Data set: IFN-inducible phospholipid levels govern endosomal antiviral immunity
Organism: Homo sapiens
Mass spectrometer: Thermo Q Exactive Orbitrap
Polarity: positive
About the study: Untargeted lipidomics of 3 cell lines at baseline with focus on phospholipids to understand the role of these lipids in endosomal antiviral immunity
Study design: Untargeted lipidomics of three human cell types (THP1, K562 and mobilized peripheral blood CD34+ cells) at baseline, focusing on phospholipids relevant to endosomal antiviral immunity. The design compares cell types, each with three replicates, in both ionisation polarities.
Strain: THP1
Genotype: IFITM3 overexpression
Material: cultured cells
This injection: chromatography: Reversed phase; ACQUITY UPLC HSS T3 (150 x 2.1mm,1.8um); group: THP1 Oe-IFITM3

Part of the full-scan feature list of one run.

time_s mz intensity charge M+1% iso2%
807 297.064 7.4e4 - - -
807 272.102 7.2e4 - - -
807 277.091 6.9e4 - - -
807 285.082 6.6e4 - - -
807 273.057 6.5e4 - - -
807 251.068 6.5e4 - - -
807 275.054 6.5e4 - - -
807 214.060 6.4e4 - - -
807 275.115 6.4e4 - - -
807 126.985 5.9e4 - - -
807 291.123 5.6e4 - - -
807 407.268 5.0e4 - - -
807 279.099 4.7e4 - - -
807 360.362 4.4e4 - - -
807 158.002 4.2e4 - - -
807 158.022 4.2e4 - - -
807 199.217 3.7e4 - - -
807 132.131 3.6e4 - - -
807 201.108 3.5e4 - - -
807 206.970 3.5e4 - - -
807 143.118 3.5e4 - - -
807 166.020 3.4e4 - - -
807 412.321 3.3e4 - - -
807 361.379 3.3e4 - - -
807 274.097 3.1e4 - - -
807 235.075 2.9e4 - - -
807 264.063 2.8e4 - - -
807 238.098 2.3e4 - - -
807 190.012 2.8e5 - - -
807 223.005 1.9e5 - - -
807 231.039 1.8e5 - - -
807 338.161 1.8e5 - - -
807 250.061 1.7e5 - - -
807 228.022 1.6e5 - - -
807 163.968 1.3e5 - - -
807 171.186 1.2e5 - - -
807 393.253 1.1e5 - - -
807 254.983 1.1e5 - - -
807 162.149 1.0e5 - - -
807 257.004 1.0e5 - - -
807 185.201 1.0e5 - - -
807 156.007 9.3e4 - - -
807 216.028 9.1e4 - - -
807 271.973 8.7e4 - - -
807 324.145 8.7e4 - - -
807 165.965 8.2e4 - - -
807 237.047 7.7e4 - - -
807 262.998 7.3e4 - - -
807 224.001 7.0e4 - - -
807 243.056 6.4e4 - - -
807 250.070 6.2e4 - - -
807 182.992 5.9e4 - - -
807 291.107 5.8e4 - - -
807 172.976 5.7e4 - - -
807 143.981 5.3e4 - - -
807 290.125 5.3e4 - - -
807 269.247 5.2e4 - - -
807 135.003 4.9e4 - - -
807 180.045 4.1e4 - - -
807 176.143 3.6e4 - - -
807 218.024 3.5e4 - - -
807 279.087 3.4e4 - - -
807 245.054 3.4e4 - - -
807 156.113 3.2e4 - - -
807 165.013 3.2e4 - - -
807 299.009 3.2e4 - - -
807 286.957 2.7e4 - - -
807 333.347 2.5e4 - - -
807 183.976 2.5e4 - - -
807 247.053 2.4e4 - - -
808 281.952 2.7e5 - - -
808 262.982 2.5e5 - - -
808 186.995 2.4e5 - - -
808 226.023 2.3e5 - - -
808 218.010 2.2e5 - - -
808 208.991 2.0e5 - - -
808 236.236 1.9e5 - - -
808 161.014 1.8e5 - - -
808 181.014 1.7e5 - - -
808 286.948 1.5e5 - - -
808 158.972 1.5e5 - - -
808 238.061 1.3e5 - - -
808 284.972 1.3e5 - - -
808 219.127 1.2e5 - - -
808 211.012 1.2e5 - - -
808 250.251 1.2e5 - - -
808 237.040 1.2e5 - - -
808 455.276 1.1e5 - - -
808 344.984 1.1e5 - - -
808 363.955 1.1e5 - - -
808 242.036 1.1e5 - - -
808 441.261 1.1e5 - - -
808 225.002 1.0e5 - - -
808 352.177 9.2e4 - - -
808 159.033 8.2e4 - - -
808 162.128 8.0e4 - - -
808 227.001 7.9e4 - - -
808 288.945 7.9e4 - - -
808 260.153 7.8e4 - - -
808 244.033 7.3e4 - - -
808 183.010 7.0e4 - - -
808 260.006 6.4e4 - - -
808 157.170 5.9e4 - - -
808 277.169 5.7e4 - - -
808 175.001 5.4e4 - - -
808 167.964 5.2e4 - - -
808 245.972 5.0e4 - - -
808 202.969 5.0e4 - - -
808 136.940 4.9e4 - - -
808 290.943 4.7e4 - - -
808 246.033 4.7e4 - - -
808 244.954 4.6e4 - - -
808 260.081 4.5e4 - - -
808 236.042 4.5e4 - - -
808 351.001 4.4e4 - - -
808 291.190 4.3e4 - - -
808 355.689 4.3e4 - - -
808 133.983 4.1e4 - - -
808 143.154 4.0e4 - - -
808 265.003 3.8e4 - - -
808 160.007 3.8e4 - - -
808 176.983 3.7e4 - - -
808 181.979 3.5e4 - - -
808 364.952 3.5e4 - - -
808 270.957 3.4e4 - - -
808 279.111 3.1e4 - - -
808 225.998 3.1e4 - - -
808 360.150 3.1e4 - - -
808 255.232 3.0e4 - - -
808 464.953 2.3e4 - - -
808 159.970 2.3e4 - - -
808 815.698 1.8e4 - - -
809 218.032 2.8e5 - - -
809 181.028 2.2e5 - - -
809 203.113 2.2e5 - - -
809 184.082 2.1e5 - - -
809 241.036 1.9e5 - - -
809 280.954 1.9e5 - - -
809 200.096 1.8e5 - - -
809 202.092 1.6e5 - - -
809 217.111 1.4e5 - - -
809 218.070 1.3e5 - - -
809 260.117 1.3e5 - - -
809 240.975 1.2e5 - - -
809 217.012 1.1e5 - - -
809 220.028 1.0e5 - - -
809 164.128 9.8e4 - - -
809 140.996 9.6e4 - - -
809 362.957 8.9e4 - - -
809 198.080 8.5e4 - - -
809 279.148 8.3e4 - - -
809 222.005 7.8e4 - - -
809 244.139 7.6e4 - - -
809 247.004 7.0e4 - - -
809 239.977 7.0e4 - - -
809 157.975 6.9e4 - - -
809 155.995 6.8e4 - - -
809 216.053 6.4e4 - - -
809 180.979 6.4e4 - - -
809 262.150 5.6e4 - - -
809 181.065 5.4e4 - - -
809 203.088 5.1e4 - - -
809 202.994 5.1e4 - - -
809 225.058 4.5e4 - - -
809 279.184 4.4e4 - - -
809 158.049 4.4e4 - - -
809 258.138 4.0e4 - - -
809 241.087 3.9e4 - - -
809 142.991 3.8e4 - - -
809 183.062 3.7e4 - - -
809 148.112 3.7e4 - - -
809 433.005 3.3e4 - - -
809 175.064 3.3e4 - - -
809 204.090 3.1e4 - - -
810 140.105 1.3e5 - - -
810 222.220 7.7e4 - - -
810 282.949 6.4e4 - - -
810 197.022 6.3e4 - - -
810 448.979 3.2e4 - - -
810 162.113 3.0e4 - - -
810 220.971 2.9e4 - - -
810 126.089 2.9e4 - - -
810 165.051 2.7e4 - - -
810 249.236 2.4e4 - - -
810 313.025 2.3e4 - - -
810 134.118 8.3e4 - - -
810 226.988 7.0e4 - - -
810 300.946 5.0e4 - - -
810 219.207 3.9e4 - - -
810 231.251 3.0e4 - - -
811 790.559 3.0e5 1 45 11
811 193.191 1.8e5 1 9 -
811 142.939 1.5e5 - - -
811 179.175 1.2e5 - - -
811 812.541 1.2e5 1 47 -
811 220.019 4.8e4 - - -
811 834.523 4.7e4 1 40 -
811 838.558 4.6e4 1 39 -
811 205.191 4.2e4 - - -
811 180.894 3.9e4 - - -
